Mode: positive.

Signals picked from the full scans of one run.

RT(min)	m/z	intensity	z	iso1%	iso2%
4.78	110.024	1.5e1	-	-	-
4.79	577.115	7.5e1	-	-	-
4.79	186.961	2.7e1	-	-	-
4.79	111.988	1.6e1	-	-	-
4.80	158.006	3.3e1	-	-	-
4.81	111.023	3.8e1	-	-	-
4.83	758.297	7.4e1	-	-	-
4.85	855.080	7.9e1	-	-	-
4.85	823.148	7.6e1	-	-	-
4.85	165.055	4.5e1	-	-	-
4.85	148.053	1.4e1	-	-	-
4.85	800.154	4.8e1	-	-	-
4.85	1293.261	3.7e1	-	-	-
4.85	1563.261	2.1e1	-	-	-
4.85	782.131	1.6e1	-	-	-
4.86	1571.290	5.9e1	-	-	-
4.86	1625.206	4.4e1	-	-	-
4.86	1624.175	4.3e1	-	-	-
4.86	195.066	2.7e1	-	-	-
4.87	1595.207	6.2e1	-	-	-
4.87	794.109	5.4e1	-	-	-
4.87	1565.204	4.8e1	-	-	-
4.87	1263.251	4.3e1	-	-	-
4.87	1512.270	3.6e1	-	-	-
4.87	565.122	2.3e1	-	-	-
4.87	746.618	1.8e1	-	-	-
4.88	793.128	8.2e1	-	-	-
4.88	1542.269	6.2e1	-	-	-
4.88	763.142	4.6e1	-	-	-
4.88	648.033	2.9e1	-	-	-
4.88	771.562	1.7e1	-	-	-
4.89	797.616	4.4e1	-	-	-
4.89	813.133	3.1e1	-	-	-
4.89	158.002	1.8e1	-	-	-
4.90	819.147	1.5e1	-	-	-
4.92	463.083	2.4e1	-	-	-
4.93	319.033	1.5e1	-	-	-
4.95	207.061	8.4e1	-	-	-
4.95	384.171	2.2e1	-	-	-
4.96	495.103	3.3e1	-	-	-
4.97	355.100	5.0e1	-	-	-
4.97	579.145	3.8e1	-	-	-
4.97	624.245	3.4e1	-	-	-
4.97	141.967	3.0e1	-	-	-
4.98	182.189	5.9e1	-	-	-
4.98	355.107	3.8e1	-	-	-
4.99	102.015	1.5e1	-	-	-
5.00	700.136	5.0e1	-	-	-
5.00	596.126	3.1e1	-	-	-
5.01	534.181	2.4e1	-	-	-
5.01	819.335	1.6e1	-	-	-
5.02	649.208	5.1e1	-	-	-
5.02	438.079	4.8e1	-	-	-
5.02	795.356	1.4e1	-	-	-
5.03	209.151	4.2e1	-	-	-
5.03	186.959	3.0e1	-	-	-
5.03	734.088	2.0e1	-	-	-
5.04	638.146	3.4e1	-	-	-
5.06	331.075	2.9e1	-	-	-
5.07	772.174	3.1e1	-	-	-
5.07	596.244	3.5e1	-	-	-
5.09	347.061	7.5e1	-	-	-
5.09	158.005	3.5e1	-	-	-
5.11	509.111	5.0e1	-	-	-
5.12	594.230	5.0e1	-	-	-
5.12	442.192	3.8e1	-	-	-
5.12	141.963	3.7e1	-	-	-
5.12	463.129	3.5e1	-	-	-
5.12	163.064	1.8e1	-	-	-
5.12	317.015	6.5e1	-	-	-
5.12	552.208	3.8e1	-	-	-
5.12	838.686	3.4e1	1	21	-
5.13	317.023	6.2e1	-	-	-
5.13	112.025	1.5e1	-	-	-
5.14	596.130	1.9e1	-	-	-
5.15	787.133	7.2e1	-	-	-
5.15	128.956	4.9e1	-	-	-
5.15	788.160	3.0e1	-	-	-
5.17	799.117	4.7e1	-	-	-
5.17	655.127	3.0e1	-	-	-
5.18	111.986	2.1e1	-	-	-
5.18	800.130	2.2e1	-	-	-
5.20	520.161	4.4e1	-	-	-
5.20	341.128	2.4e1	-	-	-
5.20	451.129	1.8e1	-	-	-
5.22	357.116	3.8e1	-	-	-
5.23	102.019	1.6e1	-	-	-
5.23	169.973	1.4e1	-	-	-
5.23	100.513	1.5e1	-	-	-
5.24	401.146	3.6e1	-	-	-
5.24	263.968	3.2e1	-	-	-
5.24	105.038	3.0e1	-	-	-
5.26	891.120	6.8e1	-	-	-
5.26	892.112	3.2e1	-	-	-
5.26	130.011	1.4e1	-	-	-
5.28	877.104	2.4e1	-	-	-
5.29	522.213	6.4e1	-	-	-
5.29	1351.205	3.6e1	-	-	-
5.29	898.052	2.5e1	-	-	-
5.29	538.218	2.0e1	-	-	-
5.29	592.015	6.3e1	-	-	-
5.29	633.036	2.9e1	-	-	-
5.29	1011.164	1.5e1	-	-	-
5.30	522.222	7.7e1	-	-	-
5.30	330.062	2.3e1	-	-	-
5.30	593.030	1.9e1	-	-	-
5.31	757.150	6.5e1	-	-	-
5.31	546.017	1.9e1	-	-	-
5.31	526.082	1.4e1	-	-	-
5.32	509.101	2.8e1	-	-	-
5.32	831.101	2.4e1	-	-	-
5.32	465.112	1.8e1	-	-	-
5.34	351.057	4.9e1	-	-	-
5.34	416.250	3.7e1	-	-	-
5.34	137.100	2.5e1	-	-	-
5.34	948.372	2.3e1	-	-	-
5.35	209.151	3.8e1	-	-	-
5.35	141.963	3.5e1	-	-	-
5.36	195.136	6.3e1	-	-	-
5.36	133.106	5.3e1	-	-	-
5.36	859.120	2.9e1	-	-	-
5.36	177.128	2.0e1	-	-	-
5.36	1044.463	1.8e1	-	-	-
5.37	783.072	2.0e1	-	-	-
5.39	1043.778	2.1e1	-	-	-
5.40	113.969	5.9e1	-	-	-
5.40	128.956	5.1e1	-	-	-
5.40	835.201	7.7e1	-	-	-
5.40	520.200	4.9e1	-	-	-
5.40	836.224	3.1e1	-	-	-
5.42	111.024	4.8e1	-	-	-
5.43	111.988	1.9e1	-	-	-
5.44	149.028	2.0e1	-	-	-
5.45	158.005	3.1e1	-	-	-
5.47	491.096	4.1e1	-	-	-
5.47	720.185	4.1e1	-	-	-
5.47	685.130	2.2e1	-	-	-
5.47	712.161	1.5e1	-	-	-
5.48	392.238	4.3e1	-	-	-
5.48	141.963	3.7e1	-	-	-
5.50	741.156	3.4e1	-	-	-
5.50	509.110	2.5e1	-	-	-
5.50	625.118	1.6e1	-	-	-
5.51	331.066	8.3e1	-	-	-
5.51	773.200	3.3e1	-	-	-
5.51	339.070	2.1e1	-	-	-
5.51	102.020	1.9e1	-	-	-
5.51	130.014	1.8e1	-	-	-
5.51	171.992	1.5e1	-	-	-
5.53	771.161	4.7e1	-	-	-
5.54	671.153	5.3e1	-	-	-
5.56	141.964	4.0e1	-	-	-
5.57	835.200	6.3e1	-	-	-
5.57	130.972	5.0e1	-	-	-
5.57	596.271	1.6e1	-	-	-
5.59	595.254	3.8e1	-	-	-
5.60	111.991	2.0e1	-	-	-
5.62	497.169	2.2e1	-	-	-
5.62	401.136	1.6e1	-	-	-
5.62	115.970	1.8e1	-	-	-
5.63	113.967	5.1e1	-	-	-
5.64	128.956	5.8e1	-	-	-
5.64	158.002	3.1e1	-	-	-
5.66	141.963	4.4e1	-	-	-
5.66	772.176	3.1e1	-	-	-
5.67	771.185	6.4e1	-	-	-
5.68	100.513	1.8e1	-	-	-
5.70	659.125	6.8e1	-	-	-
5.70	431.171	3.5e1	-	-	-
5.70	859.117	2.8e1	-	-	-
5.70	130.008	1.6e1	-	-	-
5.71	740.152	2.2e1	-	-	-
5.72	741.155	3.7e1	-	-	-
5.72	145.933	1.4e1	-	-	-
5.72	579.092	5.1e1	-	-	-
5.72	423.160	2.2e1	-	-	-
5.72	111.986	1.9e1	-	-	-
5.75	171.993	1.5e1	-	-	-
5.76	916.392	2.2e1	-	-	-
5.76	102.022	1.7e1	-	-	-
5.77	186.955	3.4e1	-	-	-
5.78	331.070	4.9e1	-	-	-
5.78	801.160	1.9e1	-	-	-
5.78	253.133	1.8e1	-	-	-
5.78	330.069	1.5e1	-	-	-
5.80	271.184	4.4e1	-	-	-
5.80	659.108	2.8e1	-	-	-
5.81	580.092	5.2e1	-	-	-
5.81	154.997	1.5e1	-	-	-
5.83	158.007	2.5e1	-	-	-
5.84	468.212	5.8e1	1	18	-
5.84	130.013	1.9e1	-	-	-
5.87	113.969	6.5e1	-	-	-
5.87	110.020	1.5e1	-	-	-
5.89	115.970	2.0e1	-	-	-
5.89	237.953	4.4e1	-	-	-
5.90	139.041	5.1e1	-	-	-
5.90	233.983	3.1e1	-	-	-
5.90	121.033	2.1e1	-	-	-
5.91	775.152	2.4e1	-	-	-
